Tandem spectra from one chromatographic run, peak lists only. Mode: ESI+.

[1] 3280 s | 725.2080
716.337 33
714.759 7
703.135 20
693.673 7
681.536 10
680.916 8
671.747 7
659.590 12
627.929 6
613.227 100
604.618 13
577.268 9
568.993 6
559.971 8
524.696 6
493.928 8
491.359 7
471.557 7
429.885 6
427.830 6
386.080 12
371.315 6
353.186 10
341.752 24
339.763 6
326.407 7
319.838 6
317.898 6
309.293 7
273.845 10
269.316 10
265.320 14
251.794 9
244.239 5
229.763 28
221.202 10

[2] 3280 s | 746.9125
738.761 56
737.934 88
736.227 16
730.236 14
729.370 17
728.501 13
717.289 16
716.219 28
694.958 29
694.062 26
685.159 16
672.065 14
647.469 13
614.198 24
613.231 100
605.070 11
604.273 17
537.952 10
530.609 11
516.004 14
406.324 11
399.687 10
398.676 21
383.338 19
376.849 18
355.030 21
353.333 11
326.360 15
309.129 23
273.731 21
265.158 19
251.780 24
221.220 29
207.764 13
199.083 13
177.178 25

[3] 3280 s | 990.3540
987.999 100
982.124 14
978.276 42
975.875 21
973.992 13
972.254 19
971.227 17
968.568 34
967.038 31
961.991 40
957.487 29
951.351 19
940.234 11
937.581 16
932.305 13
926.940 31
925.866 26
920.823 11
908.515 13
896.639 21
895.659 13
890.557 23
820.326 15
817.996 11
811.973 19
722.831 15
717.657 26
713.606 29
703.667 14
690.021 17
661.693 14
645.495 11
605.207 13
523.609 15
407.246 11
406.289 31

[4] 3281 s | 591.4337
574.487 9
573.397 30
548.457 20
547.443 100
529.375 11
504.438 12
503.433 73
486.270 4
485.325 30
460.415 6
459.439 20
442.388 10
441.248 25
415.280 18
398.296 6
397.328 41
371.379 16
355.339 5
354.266 7
353.303 59
327.251 17
311.372 8
310.293 7
309.289 62
267.280 10
266.271 7
265.251 53
263.251 7
223.261 14
222.137 4
221.222 47
219.166 10
178.194 6
175.150 18
161.142 6
133.093 100

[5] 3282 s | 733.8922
725.202 100
717.329 9
716.275 9
715.325 7
704.383 6
703.249 19
681.719 12
680.935 15
672.111 8
659.299 9
613.623 40
612.934 47
606.069 7
604.309 9
583.810 6
568.616 9
560.094 8
538.175 8
516.111 6
480.421 6
407.715 8
385.948 22
363.749 16
357.427 14
353.210 9
341.981 24
319.965 9
313.344 14
309.130 13
295.801 12
282.260 9
273.708 13
265.252 14
251.840 18
221.181 25
177.161 14

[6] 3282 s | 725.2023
715.579 10
714.641 14
705.512 10
703.549 12
681.609 10
671.777 27
665.491 13
628.125 19
622.727 10
621.074 10
613.048 100
603.988 15
591.459 12
584.017 13
577.405 29
545.739 21
524.655 8
523.581 11
518.568 13
452.450 11
441.227 12
430.147 23
414.004 10
385.700 15
363.837 47
357.237 23
341.891 16
320.752 10
309.350 11
295.957 23
273.769 14
265.243 8
250.728 9
229.894 18
221.054 34
199.035 19

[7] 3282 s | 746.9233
744.859 10
738.774 58
737.987 100
736.691 14
735.569 16
730.206 17
729.141 26
716.351 28
694.868 26
694.068 17
685.052 11
672.599 9
647.358 9
641.094 15
614.102 16
613.133 91
605.034 10
604.270 11
515.923 13
471.982 14
420.856 9
406.240 16
398.887 19
397.349 10
383.434 15
376.722 11
354.895 20
353.298 13
317.740 12
309.147 23
295.901 20
282.298 10
265.201 16
251.769 25
243.089 11
229.767 26

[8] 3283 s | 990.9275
988.674 59
983.842 18
982.688 52
980.273 28
975.237 24
974.134 100
972.830 33
971.699 42
958.238 33
956.906 47
955.686 24
953.373 20
948.275 23
945.203 20
943.784 29
930.867 57
929.650 31
927.165 26
924.076 37
921.808 26
916.542 60
895.109 23
883.758 17
858.422 60
816.019 17
809.944 27
801.777 24
772.937 26
711.366 18
657.169 27
637.027 25
621.790 29
606.580 29
592.772 18
564.987 19
406.390 58

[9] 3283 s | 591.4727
574.519 9
573.564 27
548.438 21
547.443 88
529.438 10
504.558 19
503.434 88
486.404 8
485.405 33
460.470 6
459.417 23
441.327 30
416.412 4
415.339 23
398.360 7
397.255 43
371.329 26
355.385 6
354.307 7
353.182 59
327.299 17
310.271 9
309.220 59
283.347 14
267.245 8
266.168 8
265.169 45
263.163 5
223.189 9
219.130 12
178.083 7
177.112 100
175.135 17
161.165 5
134.107 5
133.065 97

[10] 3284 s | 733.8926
726.283 8
725.252 100
722.925 5
716.691 7
715.856 10
703.985 10
703.138 18
682.319 5
681.283 22
672.021 10
614.013 9
613.155 56
568.607 8
524.489 9
517.899 5
472.002 5
430.096 7
407.935 11
397.324 6
385.891 17
364.000 14
357.429 12
353.322 6
342.027 21
326.395 5
319.871 7
313.342 15
309.338 10
295.867 13
274.297 5
265.198 10
251.847 15
243.227 6
221.203 18
207.769 5
177.122 12

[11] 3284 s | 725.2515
714.993 15
704.952 12
703.482 54
681.113 40
672.923 15
651.608 13
627.635 14
621.605 27
617.345 12
613.844 26
612.971 100
607.018 10
605.148 11
591.218 13
582.479 14
577.079 20
524.593 11
515.667 16
496.014 17
485.570 10
449.735 10
415.064 14
407.905 26
400.891 11
386.001 60
361.668 19
341.950 56
327.112 10
319.819 10
314.373 10
312.962 11
309.230 13
282.263 14
267.151 15
251.800 42
177.110 25

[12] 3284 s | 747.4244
745.662 9
739.093 16
738.282 100
737.248 10
736.249 4
730.521 5
729.740 9
728.675 6
716.823 13
716.070 11
696.467 6
695.286 5
694.225 13
672.243 6
613.960 10
613.047 30
559.771 6
515.620 6
471.798 6
442.747 7
420.969 6
397.288 5
383.246 7
378.032 5
377.041 7
354.885 9
353.321 6
339.281 10
326.321 5
317.905 7
309.371 9
282.329 6
273.754 8
265.144 11
221.106 13
177.147 10

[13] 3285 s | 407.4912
361.431 24
360.393 100

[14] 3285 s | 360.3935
343.889 8
342.946 100
316.819 24
262.846 50

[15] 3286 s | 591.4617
574.540 10
573.379 29
548.403 17
547.394 70
529.372 8
504.429 13
503.377 74
486.483 6
485.394 28
459.409 21
442.430 5
441.425 26
415.506 13
398.355 7
397.308 42
371.315 15
355.349 7
354.263 7
353.182 44
327.309 14
311.369 9
310.299 7
309.165 52
283.170 13
266.333 6
265.189 52
263.185 7
223.175 11
222.195 6
221.275 50
219.203 11
178.199 6
177.155 90
175.178 18
134.089 5
133.179 100

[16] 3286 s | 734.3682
725.818 51
725.042 100
717.721 7
716.777 10
715.833 13
703.357 22
682.193 9
681.192 21
671.941 6
659.367 6
628.088 6
613.731 37
612.900 35
605.670 6
562.145 7
540.177 6
524.535 6
430.024 7
408.044 13
385.987 20
363.877 16
357.274 18
353.224 9
341.948 16
326.361 8
319.908 9
317.698 6
313.272 13
309.240 10
295.889 9
282.286 9
273.821 15
265.192 16
229.855 10
221.221 16
177.175 15

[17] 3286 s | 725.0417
703.857 11
703.221 52
696.644 15
681.079 20
672.029 18
650.109 16
614.067 8
613.117 100
605.437 19
604.502 12
590.942 7
582.162 30
568.765 16
533.374 16
524.721 9
471.947 9
463.253 16
449.911 21
441.178 12
386.005 25
370.160 20
363.973 19
357.319 26
342.376 18
341.685 46
339.789 8
326.384 14
319.912 10
311.383 11
309.212 21
295.739 22
273.908 19
252.828 10
251.801 14
229.790 23
223.268 14

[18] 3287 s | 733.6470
725.737 42
724.999 100
723.874 11
717.138 12
716.323 27
715.143 18
703.393 49
681.543 30
680.930 23
628.332 11
613.631 79
612.936 74
605.834 13
568.651 13
533.480 11
524.607 11
407.802 13
397.223 11
386.012 33
363.931 43
357.294 30
353.245 15
342.054 38
326.279 14
319.949 25
313.312 31
309.266 20
295.854 22
282.247 18
273.808 27
265.275 22
251.873 33
229.835 25
221.257 43
199.175 12
177.198 35

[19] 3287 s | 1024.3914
1022.780 100
1021.951 54
1016.153 38
1013.666 38
1012.887 39
1010.091 15
1008.745 16
1007.560 15
1005.135 27
1002.589 14
995.812 45
993.428 97
992.278 92
989.551 40
988.679 81
986.519 97
984.936 91
981.299 32
979.201 62
963.310 14
958.537 20
955.511 28
944.850 19
933.037 18
931.721 45
917.157 15
909.971 14
847.805 17
829.813 19
828.799 12
816.053 16
811.076 14
807.566 18
686.571 33
685.511 58
265.288 40

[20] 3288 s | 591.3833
574.516 6
573.372 30
548.497 15
547.486 81
529.357 7
504.355 19
503.359 71
486.454 7
485.392 26
459.365 23
442.378 7
441.353 22
415.345 15
399.469 3
398.376 6
397.312 39
371.377 16
355.403 5
354.344 7
353.315 56
327.381 18
311.301 8
310.225 5
309.211 58
307.326 3
283.298 10
267.336 8
265.221 56
263.182 3
223.255 8
222.269 3
221.148 53
219.181 12
177.109 100
175.184 21
133.160 96

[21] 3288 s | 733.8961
725.206 100
716.823 14
715.774 11
714.922 7
703.271 22
682.151 8
681.301 25
659.238 8
614.222 16
613.163 63
605.527 9
568.694 10
537.799 8
524.456 8
493.926 7
430.075 7
408.480 8
407.729 8
385.764 16
370.344 7
363.986 18
357.269 17
353.402 10
342.005 28
326.340 9
319.868 7
317.844 8
313.336 19
309.196 9
273.714 14
265.194 16
251.813 21
243.281 8
221.163 17
207.921 6
177.127 15

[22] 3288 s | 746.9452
744.922 9
739.263 15
738.211 100
737.076 9
735.845 9
729.623 20
728.726 13
717.706 12
716.733 14
715.840 17
696.408 7
694.238 21
684.980 7
663.138 7
641.126 7
613.684 35
612.940 61
604.537 10
591.035 7
550.407 7
420.781 8
407.485 10
406.492 11
398.687 10
383.183 10
378.436 8
377.001 16
354.714 14
340.372 9
326.354 10
309.384 14
282.270 9
273.804 16
265.213 14
221.121 27
177.110 18

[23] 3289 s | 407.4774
361.403 24
360.379 100

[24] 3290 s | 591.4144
574.457 6
573.428 27
548.495 20
547.432 78
529.314 9
504.448 18
503.375 67
486.466 6
485.403 38
459.347 22
442.348 5
441.298 24
415.436 20
398.338 9
397.284 45
371.344 21
355.321 8
354.323 7
353.281 61
328.381 4
327.373 24
311.339 10
310.274 10
309.327 61
283.302 14
267.301 8
266.306 6
265.239 49
263.263 4
223.234 9
221.121 57
219.266 15
178.212 8
177.134 100
175.154 16
131.128 7

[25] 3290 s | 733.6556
725.244 100
724.627 8
717.274 9
716.216 19
714.858 12
704.258 9
703.411 34
681.677 21
681.000 11
614.086 19
613.160 92
562.019 11
524.568 9
429.963 8
407.991 18
397.315 10
386.437 11
385.750 23
364.404 18
363.748 24
357.183 21
353.281 17
341.911 31
326.406 13
319.678 9
317.805 11
313.364 23
309.183 19
295.799 22
282.271 15
273.808 27
265.181 17
251.813 24
221.158 29
207.849 11
177.220 18

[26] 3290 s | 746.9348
744.794 9
739.194 13
738.268 100
737.146 15
735.693 10
729.750 17
728.914 9
727.499 8
726.656 9
716.693 16
715.938 11
694.363 25
685.175 10
614.016 13
613.124 76
603.640 9
590.950 9
575.084 11
515.734 9
406.441 16
398.873 14
383.412 14
378.273 16
376.999 15
356.030 8
355.135 12
353.238 11
339.346 10
326.304 8
309.357 14
282.261 12
251.162 8
243.117 9
229.875 15
221.206 16
177.089 17

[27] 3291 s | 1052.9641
1050.995 24
1050.371 43
1046.299 30
1044.377 100
1042.288 21
1039.263 52
1036.724 34
1035.581 38
1034.890 39
1033.686 18
1032.482 47
1030.422 64
1027.950 20
1026.423 26
1024.709 28
1022.740 47
1021.226 25
1019.377 49
1017.595 59
1016.865 25
1011.268 18
1009.753 18
990.781 31
941.398 24
939.658 17
925.502 20
899.605 24
840.436 23
839.681 36
703.980 16
686.649 16
669.866 30
664.992 21
652.051 21
632.612 17
518.356 19

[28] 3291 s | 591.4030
574.383 9
573.360 24
548.383 19
547.327 73
529.352 10
504.396 20
503.321 74
486.501 6
485.351 22
459.366 22
442.493 7
441.372 22
415.304 15
398.212 7
397.326 30
371.358 18
355.347 6
354.251 8
353.282 50
327.298 16
311.325 7
310.194 7
309.166 54
283.169 10
267.337 6
265.210 38
263.126 5
223.280 12
221.164 49
219.193 13
178.191 5
177.118 100
175.171 15
161.116 4
134.126 6
133.097 93

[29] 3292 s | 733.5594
725.137 100
722.774 14
716.862 22
716.153 15
715.310 13
703.783 23
703.112 23
681.312 29
671.994 15
614.004 44
613.035 99
605.929 14
604.438 13
591.105 14
568.685 14
524.542 16
408.043 11
397.322 11
385.709 15
363.999 33
357.260 33
353.364 15
341.982 39
339.654 13
319.774 11
313.375 24
309.293 20
295.838 31
282.324 13
273.903 29
265.153 23
251.723 35
243.236 14
221.151 30
207.818 13
177.189 28

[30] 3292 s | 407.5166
361.362 26
360.397 100

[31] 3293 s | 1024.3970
1022.005 23
1018.443 10
1014.824 7
1007.846 27
1005.536 12
1004.774 7
1003.754 8
1001.540 20
996.005 19
993.540 49
992.529 34
988.645 64
986.579 100
985.515 17
984.372 11
980.647 11
978.888 21
977.412 18
974.054 9
971.662 20
958.348 12
956.559 7
955.862 11
945.121 15
939.532 7
937.697 25
935.644 10
931.531 40
930.595 8
928.567 9
898.531 15
848.468 9
812.006 9
796.591 12
748.425 15
685.654 18

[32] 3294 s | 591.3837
574.506 7
573.418 35
548.475 20
547.480 78
529.362 12
504.368 14
503.406 75
486.313 8
485.427 28
460.473 3
459.277 21
442.356 8
441.294 23
415.344 19
399.481 4
398.368 5
397.260 42
371.388 12
355.342 5
354.342 7
353.294 43
327.403 17
311.317 5
310.282 6
309.220 57
307.126 3
283.199 11
267.267 12
266.268 9
265.179 48
223.267 10
221.087 51
219.244 13
177.118 100
175.107 17
131.150 9

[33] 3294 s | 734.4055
726.233 12
725.175 100
723.847 5
716.976 4
716.345 10
715.236 5
703.344 15
682.224 3
681.341 13
659.805 3
658.944 3
628.129 4
614.175 8
613.170 40
568.701 4
515.929 4
471.953 4
407.815 6
397.238 5
385.794 7
363.947 10
357.278 9
353.331 6
341.826 10
326.406 5
319.977 6
318.120 4
313.376 10
309.164 7
282.326 6
273.905 7
273.178 4
265.236 6
207.856 4
199.217 5
177.120 9

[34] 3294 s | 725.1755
714.131 13
703.779 12
702.999 36
693.982 16
681.107 61
673.526 11
659.216 11
628.174 12
621.416 23
617.917 9
613.015 100
593.651 11
581.739 16
569.556 13
525.960 8
480.404 12
463.401 17
450.849 14
441.324 11
407.871 10
386.433 15
357.224 55
355.420 10
353.427 12
341.866 58
340.667 9
319.879 21
313.319 13
311.256 9
309.301 17
282.235 20
273.785 35
251.721 33
229.747 43
199.235 15
177.218 26

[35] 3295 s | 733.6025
725.253 100
723.155 10
716.723 19
715.946 13
703.839 14
703.012 19
681.663 25
681.044 10
671.854 9
613.731 43
612.909 62
604.362 10
583.725 9
568.718 9
524.579 9
480.540 10
429.905 11
407.839 14
397.290 10
385.974 27
363.914 31
357.155 21
353.310 15
342.374 10
341.702 17
326.327 11
319.945 20
317.817 11
313.301 17
295.892 17
282.352 14
273.928 23
265.231 24
251.863 30
221.125 20
177.094 25

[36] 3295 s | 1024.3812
1022.216 87
1015.596 10
1014.062 16
1012.595 17
1009.387 21
1006.659 7
1005.643 7
1004.902 7
1003.210 15
1002.061 8
996.110 27
993.672 42
992.088 22
988.910 51
986.636 100
985.598 38
984.490 50
980.452 11
979.271 36
976.989 11
963.290 7
962.569 32
959.000 12
955.444 10
945.271 11
937.791 9
935.734 14
935.007 7
926.289 7
896.095 8
875.426 12
829.683 7
748.455 8
746.575 9
685.687 28
681.221 8

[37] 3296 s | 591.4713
574.422 10
573.339 37
548.338 18
547.361 76
529.437 14
504.427 19
503.365 77
486.403 5
485.359 31
460.480 4
459.297 21
441.351 34
415.383 11
398.388 5
397.263 39
371.342 22
355.333 6
354.330 8
353.282 50
327.264 20
310.369 8
309.180 46
307.201 3
283.260 14
266.336 4
265.259 59
263.170 3
223.242 8
222.245 5
221.168 56
219.201 11
177.160 94
175.145 17
134.153 5
133.123 100

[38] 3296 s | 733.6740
731.589 7
726.272 10
725.248 100
723.336 9
716.669 18
716.022 12
715.348 18
714.450 8
703.919 9
703.265 24
682.218 7
681.227 21
671.889 11
637.365 9
613.712 31
612.965 66
568.697 9
537.997 8
429.772 7
408.426 7
406.000 7
397.155 9
385.972 18
363.945 30
357.301 21
353.290 14
342.040 31
326.332 8
319.932 12
317.751 20
313.355 15
282.218 9
265.217 14
229.752 24
221.271 28
177.225 15

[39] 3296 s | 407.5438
362.374 3
361.432 21
360.417 100

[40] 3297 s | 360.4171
344.256 100
343.221 48
315.087 44
306.265 17

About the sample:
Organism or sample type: Natrarchaeobius chitinivorans
Instrument: LTQ XL
Preparation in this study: Freeze-dried biomass extracted by modified Bligh-Dyer, redissolved in hexane:isopropanol:water, analysed by normal-phase HPLC-ion trap MS (LTQ XL).
Sample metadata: setting: hypersaline lake isolate; material: archaeal biomass lipid extract
Project: Lipidome of archaea From Hypersaline Lakes2
